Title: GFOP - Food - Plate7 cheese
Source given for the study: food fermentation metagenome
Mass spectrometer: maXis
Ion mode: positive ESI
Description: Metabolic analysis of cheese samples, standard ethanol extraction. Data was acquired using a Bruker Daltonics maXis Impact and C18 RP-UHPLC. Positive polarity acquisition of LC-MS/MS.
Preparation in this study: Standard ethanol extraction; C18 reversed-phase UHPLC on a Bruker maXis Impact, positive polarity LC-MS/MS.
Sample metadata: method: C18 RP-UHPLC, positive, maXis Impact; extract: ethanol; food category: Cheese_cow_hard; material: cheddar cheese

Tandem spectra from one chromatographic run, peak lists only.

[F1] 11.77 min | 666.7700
#Peak m/z,INTENSITY
313.2003,2.6
389.2461,4.8
409.2698,2.7
423.2632,3.4
438.2796,3.6
438.7883,2.6
447.2956,6.3
496.3316,4.2
505.3348,4.7
525.3510,4.0
525.8566,4.8
563.3716,2.7
621.4137,3.9
652.0992,4.3
666.7713,100.0

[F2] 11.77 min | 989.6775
#Peak m/z,INTENSITY
591.3787,3.5
649.4301,3.7
824.5571,3.0
989.6805,100.0

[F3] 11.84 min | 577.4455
#Peak m/z,INTENSITY
271.1953,5.1
299.2233,9.2
321.2064,4.4
349.2355,5.0
355.2833,5.4
383.3158,8.6
467.4095,12.0
575.4173,5.6
577.4478,100.0

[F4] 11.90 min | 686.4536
#Peak m/z,INTENSITY
135.0035,5.6
394.2439,2.1
394.7381,1.9
423.2766,1.7
452.2947,1.7
481.3104,2.1
533.3304,2.0
603.4643,1.7
649.4193,1.6
670.7739,4.1
671.1135,2.6
671.4429,3.4
683.4432,2.8
683.5365,1.9
686.4516,100.0

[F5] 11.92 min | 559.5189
#Peak m/z,INTENSITY
135.0040,1.6
559.5190,100.0

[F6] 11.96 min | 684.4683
#Peak m/z,INTENSITY
380.2497,35.4
394.2444,60.0
533.3322,40.0
559.5110,40.5
591.3774,47.0
649.4131,40.5
670.7847,83.3
671.1175,100.0
671.4617,55.8
672.1179,35.8
681.4354,36.7

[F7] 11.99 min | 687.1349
#Peak m/z,INTENSITY
117.0916,0.9
135.0037,1.4
175.1342,1.0
380.2515,0.9
409.2686,1.0
438.2860,2.2
447.2991,1.3
452.2877,1.5
481.3090,0.9
496.3302,1.0
539.3544,1.2
559.5219,3.0
603.4618,1.2
655.4440,1.1
670.7855,3.9
671.1179,1.5
671.4573,1.5
683.4334,1.0
684.4489,1.2
685.4361,8.2
685.6070,1.0
687.1344,100.0

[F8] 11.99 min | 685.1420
#Peak m/z,INTENSITY
389.2515,33.9
409.2716,37.6
409.7703,32.6
438.2869,57.1
447.2876,35.1
467.3127,37.6
496.3314,31.0
510.3277,43.7
559.5192,58.0
560.5321,31.4
670.7847,67.3
671.1198,100.0
671.4481,55.1
671.7870,36.3
683.4314,60.8

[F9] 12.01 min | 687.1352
#Peak m/z,INTENSITY
135.0039,1.7
371.2405,1.1
380.2465,1.8
409.2669,1.1
429.2839,0.8
438.2917,1.1
438.7948,1.1
447.2939,1.2
467.3134,1.5
496.3366,1.3
505.3420,0.8
525.3515,1.7
559.5215,1.0
563.3779,0.9
621.4185,1.4
670.7840,1.0
671.1101,1.7
671.4514,1.7
679.4666,1.0
683.9578,0.9
685.4353,9.5
687.1360,100.0

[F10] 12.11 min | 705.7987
#Peak m/z,INTENSITY
135.0023,5.9
568.3633,3.3
686.8069,8.9
687.1390,15.9
687.4771,6.2
687.7960,4.1
690.1371,9.5
690.4632,9.2
690.7941,3.3
703.5552,5.6
705.7979,100.0

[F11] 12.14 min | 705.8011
#Peak m/z,INTENSITY
135.0020,6.8
417.2430,2.6
568.8674,2.4
675.4530,2.8
686.7999,5.8
687.1389,6.5
687.4720,6.5
690.1286,4.8
690.4691,8.8
690.7962,2.5
691.1374,3.2
703.5495,3.6
705.7999,100.0

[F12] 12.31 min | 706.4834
#Peak m/z,INTENSITY
135.0051,2.2
313.1947,2.1
409.7768,1.5
438.2883,1.6
467.2960,1.6
467.8091,1.5
641.5306,3.0
642.5184,1.8
690.1403,1.5
703.5466,3.9
704.5521,1.7
706.4824,100.0

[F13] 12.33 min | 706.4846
#Peak m/z,INTENSITY
135.0015,2.4
175.1341,1.1
438.2834,1.3
467.3114,1.4
525.3499,1.6
690.4654,1.8
703.5470,2.9
704.5520,1.3
706.4838,100.0

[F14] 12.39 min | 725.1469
#Peak m/z,INTENSITY
135.0040,7.5
452.2847,4.9
510.3221,6.0
661.5345,6.1
685.4403,10.9
686.4321,5.4
706.1555,13.7
706.4832,23.4
706.8161,12.2
707.1522,5.1
709.4714,8.2
709.8118,4.8
725.1508,100.0

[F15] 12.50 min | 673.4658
#Peak m/z,INTENSITY
135.0031,4.0
211.2073,3.9
327.2505,4.5
377.2736,5.0
383.3154,3.9
495.4478,4.7
605.4786,100.0
606.4146,4.1
606.4777,40.3
607.4915,7.2
669.9264,10.8
670.4300,8.0
670.9358,7.1

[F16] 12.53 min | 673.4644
#Peak m/z,INTENSITY
90.9771,3.9
327.2566,6.0
355.2869,4.3
495.4461,7.2
605.3987,4.2
605.4756,100.0
606.4775,47.5
607.4780,8.2
669.9423,12.4
670.4147,5.2
670.9343,4.1

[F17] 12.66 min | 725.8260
#Peak m/z,INTENSITY
135.0006,5.2
409.2619,3.1
467.8134,3.6
496.3346,2.8
657.5056,13.5
658.5014,6.2
661.5345,5.4
661.9307,2.5
685.4367,6.6
706.4744,2.7
725.8316,100.0

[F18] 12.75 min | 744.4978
#Peak m/z,INTENSITY
135.0034,7.6
157.1141,4.5
605.4730,13.6
677.5281,9.1
678.5406,5.3
725.4983,13.8
725.8327,15.9
726.1772,5.4
728.8185,5.1
729.1616,4.6
729.4969,9.2
744.4926,100.0

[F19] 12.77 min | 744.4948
#Peak m/z,INTENSITY
135.0018,8.3
176.0688,5.3
475.2944,5.2
605.4821,8.8
677.5369,12.7
725.4951,12.9
725.8342,10.3
726.1530,7.3
729.1478,4.5
741.4783,4.9
744.4913,100.0

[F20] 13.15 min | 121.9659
#Peak m/z,INTENSITY
62.9317,38.0
83.0599,100.0
106.0645,25.3
107.0623,48.0
